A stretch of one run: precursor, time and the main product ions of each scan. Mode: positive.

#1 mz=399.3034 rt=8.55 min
80.9532/7
133.0842/7
180.0772/8
184.8866/14
190.9045/7
230.8994/7
235.1268/7
299.1703/8
302.1337/9
307.1938/8
382.3947/7
397.1800/15
397.2857/12
399.3066/100

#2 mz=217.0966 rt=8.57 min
80.9458/100
82.9411/44
86.0356/44
118.0448/77
133.9724/77
148.0872/49
174.1079/82
176.0757/51
178.1128/51
201.1239/67

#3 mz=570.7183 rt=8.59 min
117.0864/17
157.1029/9
175.1329/12
184.8913/9
233.0312/9
233.1679/9
337.1073/10
380.2451/11
411.2712/9
532.3638/13
565.8335/13
568.4312/14
568.5694/17
570.7208/100

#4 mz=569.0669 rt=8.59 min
81.0330/57
87.0428/57
158.9639/61
186.1252/98
211.2080/95
264.2646/75
267.1679/68
285.2370/100
295.8927/68
299.3112/71
331.1864/62
398.9546/61
566.8732/61
567.3619/62

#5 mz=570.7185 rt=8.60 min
81.0290/7
101.0959/9
117.0886/13
135.0983/8
175.1372/9
186.1225/14
233.1732/10
245.1781/7
247.8250/9
317.8856/7
402.8846/7
524.3471/7
567.8683/10
570.7231/100

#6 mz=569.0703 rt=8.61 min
117.0912/100
157.1128/48
175.1363/45
175.1834/52
186.1239/87
215.1062/45
215.1242/46
244.1783/67
247.1653/43
283.2815/57
284.8140/87
401.0954/45
548.5385/57
567.3506/45

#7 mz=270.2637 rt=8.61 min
85.0935/26
111.0847/40
129.0509/24
147.0873/29
148.0851/59
149.0893/23
186.0998/24
189.1144/25
200.0842/21
203.0589/25
215.1274/19
230.1393/100
233.1336/26
245.0055/23

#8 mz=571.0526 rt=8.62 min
81.0290/10
101.0624/5
115.0776/10
117.0906/6
215.1423/5
221.1301/6
247.8385/6
291.2159/6
387.2328/6
447.2949/7
460.8956/5
568.4143/5
568.4644/5
571.0547/100

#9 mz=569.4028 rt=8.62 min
81.0312/90
117.0890/99
175.0938/50
184.8890/100
186.1250/47
215.1514/46
217.1608/59
226.9530/56
233.1773/57
285.2426/74
286.8632/66
302.2052/65
385.1530/51
520.5541/47

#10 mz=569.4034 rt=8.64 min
81.0314/88
164.0083/53
184.8891/53
186.1185/84
215.1486/65
305.8762/62
331.2228/100
362.8725/53
371.2251/56
428.0070/65
480.7814/71
564.6554/72
566.5624/53
567.3187/53

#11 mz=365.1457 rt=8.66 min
90.9750/100
146.9814/32
184.8862/27
206.0932/39
219.0946/28
226.9497/45
273.1060/30
293.1312/34
309.2286/32
320.8604/28
321.9169/31
336.8894/27
337.8922/26
363.1512/33

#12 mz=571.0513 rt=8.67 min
81.0302/21
87.0390/10
184.8864/19
203.1254/11
215.1470/17
228.8156/9
237.1145/9
247.8277/18
255.1348/9
313.1971/10
390.2578/19
493.7368/10
565.4077/14
571.0521/100

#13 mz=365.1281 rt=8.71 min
90.9741/22
97.1028/23
117.0897/18
121.0921/23
159.1060/18
178.0541/18
184.8907/53
195.1021/20
226.9507/100
236.0600/18
252.8711/23
318.8720/31
327.0535/19
363.1762/18

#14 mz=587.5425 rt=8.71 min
117.0499/42
121.1046/58
184.8860/100
195.9734/61
213.1053/68
225.1357/45
283.1153/42
286.8634/53
291.2330/48
369.3490/42
469.2611/42
475.8177/44
489.3570/52
585.3263/48

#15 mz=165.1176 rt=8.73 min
84.0440/12
85.0391/4
107.0592/7
123.0564/4
124.0865/100
125.0692/11
148.0850/12

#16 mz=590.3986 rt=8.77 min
81.0315/5
117.0912/9
175.1307/12
186.1253/6
215.1469/9
233.1728/4
248.1643/4
264.2661/5
525.8794/4
587.4770/6
587.5474/100
588.3925/5
588.5510/50
590.4056/70

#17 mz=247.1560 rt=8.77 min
83.0521/5
109.0737/4
124.0861/100
125.0869/14
148.0900/6
150.0420/6
166.1171/3
188.1018/3
202.9633/3
206.0320/3
206.0974/5
206.1451/11
207.1490/4
247.1560/11

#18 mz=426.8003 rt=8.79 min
90.9760/100
158.9626/31
162.9044/21
166.1119/36
186.8941/26
237.1177/22
243.8437/28
295.0439/30
327.2465/24
424.3291/39
424.4505/25
425.2093/45
425.2600/21
425.2969/22

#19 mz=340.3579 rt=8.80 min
131.0404/7
163.0744/9
173.0821/9
194.9676/8
201.1218/7
213.0143/8
214.1049/11
216.1269/7
219.0897/7
297.3034/6
311.1043/7
338.1126/70
338.3489/11
340.3579/100

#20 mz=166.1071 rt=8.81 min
81.0399/3
83.0604/2
84.0441/4
113.1340/3
115.9624/2
120.0789/3
121.0767/3
123.0802/3
124.0863/100
125.0695/8
125.0784/9
139.9815/3
148.0868/11
151.0108/4

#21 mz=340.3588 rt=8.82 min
80.9472/7
88.0768/9
124.0906/11
182.8176/8
184.8742/8
189.0309/8
207.1016/9
216.1218/8
217.1172/7
219.0873/8
338.1086/86
338.3030/13
338.3379/30
340.3572/100

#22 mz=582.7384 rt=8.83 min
79.0928/44
87.0432/100
90.9757/65
117.0902/43
132.9918/43
184.8924/63
186.1374/44
215.1435/62
216.9307/56
273.1852/44
282.2717/56
302.2011/48
399.9208/48
466.3017/54

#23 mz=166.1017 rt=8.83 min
84.0437/4
97.0750/3
98.0597/4
108.0591/5
121.0855/4
124.0865/100
125.0701/12
125.0827/20
125.1174/4
126.0821/3
148.0847/16
149.0903/4
150.0583/4
151.0174/4

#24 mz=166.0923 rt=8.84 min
84.0468/4
107.0596/7
120.0811/4
124.0868/100
125.0721/7
148.0862/6
149.0815/3

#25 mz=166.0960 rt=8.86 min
84.0450/7
107.0636/2
124.0548/3
124.0871/97
125.0714/4
126.1076/3
148.0874/5
149.0806/8
151.0606/2
166.0974/100

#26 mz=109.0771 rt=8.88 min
108.0779/11
109.0536/5
109.0738/100

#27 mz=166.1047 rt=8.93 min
83.0581/4
84.0439/6
106.9612/3
107.0584/3
120.0795/3
123.0943/6
124.0869/100
125.0822/15
126.0577/3
148.0833/5
149.0399/2
149.0662/3
149.0921/2
150.0692/4

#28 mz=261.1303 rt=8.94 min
88.0442/8
90.9721/5
125.0369/11
150.0783/6
161.1129/6
163.0757/4
217.1442/4
218.9577/5
221.1412/5
231.8668/6
243.1097/4
244.1827/8
259.2038/9
261.1301/100

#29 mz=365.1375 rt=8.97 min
86.0646/2
90.9723/7
137.0975/2
158.0831/2
158.9644/10
173.1388/2
184.8919/3
196.8586/2
226.9495/4
227.9534/2
287.7346/3
326.1306/3
363.2575/4
365.1371/100

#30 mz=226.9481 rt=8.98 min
82.9466/6
90.9767/100
91.9804/6
108.9851/8
117.9803/8
157.0713/8
158.9617/26
161.9693/7
163.9581/6
168.0769/7
172.0759/5
179.9819/4
182.8991/8
191.1051/5

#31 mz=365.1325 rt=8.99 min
90.9760/11
148.0081/4
158.9632/6
169.0323/3
173.1358/3
177.1245/4
184.8879/3
243.0940/3
293.1350/3
320.8738/4
321.7544/3
325.2096/4
363.1717/4
365.1359/100

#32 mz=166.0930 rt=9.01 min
81.0417/2
83.0598/5
84.0444/7
84.0605/3
124.0864/100
125.0777/7
148.0865/10

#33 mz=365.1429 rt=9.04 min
80.9402/20
87.0304/16
90.9764/72
149.1190/20
158.9630/100
184.8924/13
193.0450/12
226.9007/12
226.9505/40
252.8720/30
279.1881/12
295.0204/14
306.1741/14
319.2866/14

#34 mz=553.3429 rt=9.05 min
90.9769/16
113.1321/16
184.8891/23
216.9174/18
218.9330/15
283.2642/15
293.1433/15
302.2481/15
377.8120/16
533.5359/20
550.6239/100
551.2565/14
551.6460/42
553.3493/42

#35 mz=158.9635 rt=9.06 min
90.9754/100
108.9458/10
117.9621/9
130.0602/4
146.0787/6

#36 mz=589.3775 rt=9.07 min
90.9758/4
148.0070/3
184.8870/5
195.9650/4
216.9190/3
233.1391/2
273.2180/2
298.9761/3
371.2365/3
418.9894/3
458.8013/3
518.3210/2
586.1583/2
587.5495/100

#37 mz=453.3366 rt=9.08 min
90.9769/49
158.9654/58
162.0603/33
167.1871/28
184.8887/29
187.0349/100
195.9764/32
197.0102/38
205.0462/37
228.0539/30
261.1707/35
279.1658/40
380.1760/28
450.2150/43

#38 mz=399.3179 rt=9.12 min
87.9768/32
95.0927/27
109.0670/29
119.0065/33
160.1157/24
183.0617/29
184.8886/100
232.1059/33
267.1233/41
310.1469/35
323.2506/29
329.1515/47
397.2555/27
397.2901/38

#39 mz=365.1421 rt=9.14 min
90.9773/64
146.9831/24
158.9501/48
165.0942/25
170.0303/24
178.0221/37
226.9536/100
240.1260/31
243.0937/25
275.9573/32
305.1634/24
336.1361/30
363.1745/47
363.2479/23

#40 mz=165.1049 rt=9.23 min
83.0483/3
83.0687/3
84.0417/3
107.0611/9
119.0653/7
119.9799/3
123.0910/4
124.0863/100
125.0837/16
140.9488/4
146.1202/4
148.0875/26
149.0742/6
165.1080/35

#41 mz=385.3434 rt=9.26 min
83.0445/10
97.0645/12
170.1006/8
184.8912/10
189.0154/8
216.9233/37
255.1152/13
283.1521/8
325.1731/12
341.1883/11
383.1733/13
383.2071/8
383.2759/64
385.3469/100

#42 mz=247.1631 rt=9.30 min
124.0398/9
124.0869/100
125.0897/28
135.0059/4
145.9432/6
148.0865/16
163.0993/6
163.9441/4
189.1105/11
190.0402/6
190.0966/4
206.1450/4
207.1282/7
247.1644/30

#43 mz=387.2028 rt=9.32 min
80.9471/15
90.9744/9
132.9864/13
148.0087/10
169.0303/10
213.9782/10
216.9248/22
252.8700/9
279.1171/8
283.1504/8
368.9639/9
385.1849/11
385.2528/53
387.1983/100

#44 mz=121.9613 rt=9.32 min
80.9413/10
121.9633/100

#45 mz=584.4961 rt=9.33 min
147.0180/13
195.9705/23
331.9416/12
337.1011/15
368.9577/18
399.4012/12
425.2863/12
426.8976/12
489.3212/11
538.9154/12
582.2782/12
582.3653/97
582.8843/46
584.4961/100

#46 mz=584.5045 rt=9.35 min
131.0685/15
158.9695/16
184.8890/17
191.0154/17
235.9610/26
252.8779/17
263.9555/27
399.9406/17
494.9012/20
559.8674/35
582.3637/92
582.8427/19
582.8726/25
584.5109/100

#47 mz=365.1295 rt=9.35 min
90.9772/100
158.9669/57
171.1035/15
175.1299/14
226.8968/14
226.9535/86
231.0689/20
237.1006/16
253.0667/18
262.9629/16
279.1207/15
298.9696/15
325.0679/17
363.2101/17

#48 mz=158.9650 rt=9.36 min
90.9489/6
90.9766/100
108.9856/6
158.9626/4

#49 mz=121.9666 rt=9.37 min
79.0537/12
93.0660/7
121.9648/100

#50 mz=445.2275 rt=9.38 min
149.0146/18
158.0936/23
158.9659/22
226.9520/19
231.9254/20
251.0851/16
258.9831/16
313.1761/19
313.8566/19
331.9475/24
372.2306/22
389.1690/20
399.2360/37
443.3284/100

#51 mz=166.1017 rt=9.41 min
82.9453/2
84.0445/4
107.0585/3
108.0656/2
123.0914/2
124.0273/2
124.0866/96
125.0740/7
148.0843/9
149.0775/4
166.0979/100

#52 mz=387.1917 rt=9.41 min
182.8995/35
190.0224/41
191.0198/31
216.9239/59
234.0229/34
239.1122/29
319.0105/29
335.1162/24
339.3439/35
341.1901/56
385.1287/24
385.1753/29
385.2529/100
385.2853/69

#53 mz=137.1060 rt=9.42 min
81.0453/5
95.0610/5
119.0216/9
120.0259/4
120.0541/5
122.0752/7
127.0390/6
137.1069/100

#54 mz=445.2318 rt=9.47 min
123.0680/5
179.0682/6
237.1561/5
277.1292/5
285.0433/6
315.0993/9
333.1049/6
358.2275/5
362.0201/6
399.2336/9
443.1986/8
443.2325/17
443.3276/42
445.2347/100

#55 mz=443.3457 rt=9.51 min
80.9450/78
87.0449/52
101.0673/52
124.0459/57
137.0552/85
151.1592/66
170.0785/60
233.0381/52
304.9895/71
325.1669/55
387.2176/55
421.9970/66
441.2020/100
441.2500/89

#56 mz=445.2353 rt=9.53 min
113.0600/6
144.9868/4
152.9654/4
179.0692/7
181.0809/4
195.9674/6
256.2341/5
399.2291/9
405.3171/4
426.2506/4
443.2459/11
443.2966/11
443.3324/50
445.2365/100

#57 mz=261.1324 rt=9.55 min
90.9781/23
107.0063/8
126.0276/26
138.0919/8
147.9926/5
149.1053/7
158.9691/5
178.0881/8
189.0837/8
199.0597/11
202.1336/8
219.1055/7
220.0719/7
261.1324/100

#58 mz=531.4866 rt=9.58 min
90.9768/4
158.9623/2
195.9716/3
226.9525/17
227.9513/2
279.1715/2
287.6886/2
331.9395/3
368.9509/2
436.9424/2
487.8952/1
529.3863/2
529.4585/2
531.4869/100

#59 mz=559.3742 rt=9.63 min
87.0451/24
147.0169/10
195.9736/13
226.9504/28
236.1475/11
295.8947/10
324.9135/11
387.8825/9
421.8475/13
515.3150/16
556.2681/12
556.4047/15
557.3281/26
559.3813/100

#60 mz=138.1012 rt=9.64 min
98.0362/7
121.0773/5
138.1031/100

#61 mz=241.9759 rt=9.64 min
85.1050/86
87.9747/57
90.9774/70
106.9482/81
107.9639/84
127.0741/100
135.0920/84
173.9897/68
184.8911/73
195.9745/68
198.9578/46
201.0917/51
205.1233/78
213.0923/62

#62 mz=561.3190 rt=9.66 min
90.9777/14
147.0078/7
158.9668/11
162.9131/6
295.9132/8
327.0545/7
457.2722/8
515.3209/15
559.2774/7
559.3110/8
559.3759/53
559.4293/13
559.5134/100
561.3210/56

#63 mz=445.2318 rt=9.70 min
106.9537/10
107.9632/10
113.0593/9
195.9630/12
298.0306/13
331.9475/26
341.1969/9
358.9876/11
389.1749/10
399.2368/29
443.1810/9
443.2368/16
443.2600/21
443.3353/100

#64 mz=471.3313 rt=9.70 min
119.0851/5
132.9878/9
158.9752/6
166.0488/5
205.0329/6
265.9713/6
320.8757/5
337.1020/6
344.2180/5
355.2782/5
365.1151/5
401.1372/5
469.2410/7
471.3296/100

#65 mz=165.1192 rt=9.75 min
82.0645/5
83.0605/7
84.0449/13
107.0604/4
111.0064/4
123.0929/5
124.0876/100
125.0828/14
147.0769/4
147.0956/5
148.0876/22

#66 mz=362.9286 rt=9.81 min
90.9760/100
104.0062/10
128.9530/9
134.9997/9
158.9631/51
226.9501/91
233.1113/7
233.9476/9
245.1866/9
295.9130/11
320.0475/8
322.9433/8
361.1444/27
361.2070/10

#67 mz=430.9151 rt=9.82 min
90.9768/47
145.1025/7
147.0196/8
158.9641/27
226.9525/100
233.0305/7
294.9405/6
296.1068/7
362.9342/10
386.1048/6
415.2623/6
428.3113/19
429.2834/33
429.3173/26

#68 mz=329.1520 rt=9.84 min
90.9789/98
105.0041/56
124.0843/34
125.0634/26
138.0271/23
149.0595/34
158.9650/100
160.9655/29
166.1021/26
255.1260/30
259.0301/23
283.1528/48
306.9830/24
327.1750/31

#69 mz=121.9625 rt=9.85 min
83.0592/9
121.9651/100

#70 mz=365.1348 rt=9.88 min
80.9228/1
90.9756/7
121.1049/1
158.9634/9
162.9995/2
184.8869/1
213.9818/1
226.9513/16
252.8787/2
253.8769/1
270.1042/1
306.2370/1
363.1712/3
365.1354/100

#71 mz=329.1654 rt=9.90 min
90.9729/72
105.0336/46
107.9664/35
124.0858/75
137.0512/42
158.9602/77
165.1136/97
181.0637/41
183.0566/100
193.0406/41
207.1245/78
208.0880/52
249.0513/36
283.1504/39

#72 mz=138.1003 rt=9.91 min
80.0499/4
116.9263/6
118.8681/4
138.1032/100

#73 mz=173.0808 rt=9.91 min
101.0711/7
130.0611/11
134.0694/5
173.0771/100

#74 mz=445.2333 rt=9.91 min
147.0132/11
184.8946/6
195.9724/11
213.9798/6
300.9939/5
331.9390/12
369.2049/8
375.0001/5
390.2308/7
399.2415/8
443.2321/13
443.2600/11
443.3358/58
445.2357/100

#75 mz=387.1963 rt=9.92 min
80.9473/5
123.0450/6
152.0034/5
169.0266/7
183.0619/7
191.0078/7
213.1035/5
321.2095/6
341.1761/6
342.1039/5
385.2266/15
385.2534/31
385.2911/31
387.1964/100

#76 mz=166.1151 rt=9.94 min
83.0621/2
84.0441/3
84.0629/3
85.0362/4
107.0637/5
120.0854/3
123.0717/2
124.0865/100
125.0848/7
148.0855/7

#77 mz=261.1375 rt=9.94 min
90.9745/100
105.0067/13
124.0928/18
126.0257/39
170.0967/18
189.1174/14
192.0780/20
192.9651/17
213.9851/19
215.0884/16
215.9950/14
245.1631/19
247.1064/19

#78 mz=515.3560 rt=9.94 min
101.0669/8
171.0358/8
195.9704/17
225.0791/7
255.1346/10
309.1658/9
331.9397/8
337.1130/8
362.9393/8
446.9182/7
469.3066/7
512.4714/8
513.3005/11
515.3567/100

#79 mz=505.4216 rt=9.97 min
90.9802/6
97.1025/7
143.9975/6
162.9998/7
333.1325/8
366.9812/7
370.0186/9
371.2868/6
394.9324/9
457.2387/6
457.2784/10
502.2747/8
503.2843/100
505.4221/65

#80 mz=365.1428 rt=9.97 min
90.9764/100
156.9486/12
158.9625/83
162.9988/16
193.0813/24
226.9512/54
253.1171/12
275.1037/11
281.1611/14
295.8997/13
298.9764/19
363.1771/20
363.2141/11
363.2566/16

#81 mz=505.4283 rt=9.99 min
169.0289/6
265.2883/8
306.0076/6
338.0850/6
354.9079/7
447.2831/6
457.2757/13
458.2882/10
503.2448/18
503.2870/100
503.3511/21
503.4417/11
503.5269/7
505.4210/21

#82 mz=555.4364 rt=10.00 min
147.9824/7
205.0825/10
211.0988/7
253.0264/7
273.1802/37
301.2054/7
311.1314/9
327.2274/61
535.5457/9
536.5254/7
552.6321/10
553.3495/21
553.8598/17
555.4371/100

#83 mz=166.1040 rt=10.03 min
81.0415/2
84.0440/9
123.0943/3
124.0527/2
124.0870/100
125.0868/12
147.0930/2
148.0851/6
149.0698/2

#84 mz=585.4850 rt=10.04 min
102.0712/23
171.0328/22
190.0221/22
195.9726/47
243.8753/20
243.9454/22
263.9617/41
300.9532/20
321.9294/20
337.1008/32
582.3658/95
582.8814/100
583.3903/47
583.8578/23

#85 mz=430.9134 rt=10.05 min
90.9769/27
131.0687/9
158.9616/42
184.8971/10
191.0716/9
226.9524/100
253.1107/11
297.0673/9
363.1766/9
389.2566/9
428.2366/8
428.3018/41
429.2757/48
429.3170/25

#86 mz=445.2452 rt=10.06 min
90.9790/17
177.0296/7
196.9788/9
255.0054/7
263.7502/7
263.9602/7
287.1093/7
298.9639/8
316.1547/7
331.9388/10
399.2349/10
443.2814/13
443.3356/74
445.2404/100

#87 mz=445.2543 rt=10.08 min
142.9414/8
158.9681/10
195.9653/12
219.0597/9
251.1247/8
271.1133/11
290.1501/9
319.1941/9
341.1998/11
389.1743/17
400.2412/12
443.0779/10
443.2706/17
443.3385/100

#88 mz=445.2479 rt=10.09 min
142.8178/12
167.1064/9
168.9967/10
190.0157/10
195.9723/17
226.9488/13
235.0407/9
235.9641/10
259.0359/10
345.3594/9
389.1712/11
399.2268/11
400.2351/10
443.3321/100

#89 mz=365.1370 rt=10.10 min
90.9772/13
158.9645/10
159.9663/1
160.9699/2
162.9983/2
226.9512/15
227.9308/1
227.9561/3
229.0137/2
243.0964/2
289.1108/2
298.9703/2
363.1687/3
365.1372/100

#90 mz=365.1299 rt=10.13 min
90.9777/100
145.0249/12
157.0833/14
158.9661/80
175.0908/12
191.0147/15
212.0333/12
226.9536/82
230.9868/15
231.0579/12
243.1048/27
346.1979/14
363.1706/16
363.2336/14

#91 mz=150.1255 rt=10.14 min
91.0541/36
93.0466/12
109.0747/30
110.0572/19
121.0286/16
133.0738/31
134.0684/17
150.1275/100

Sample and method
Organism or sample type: Homo sapiens
Mass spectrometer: impact
Time: day 0
Method: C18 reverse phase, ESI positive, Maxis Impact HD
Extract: ethanol-water (9:1)
Material: feces
Clinical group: healthy
Title: Malawi Legume Study
Tags: Stool, metabolomics
Repository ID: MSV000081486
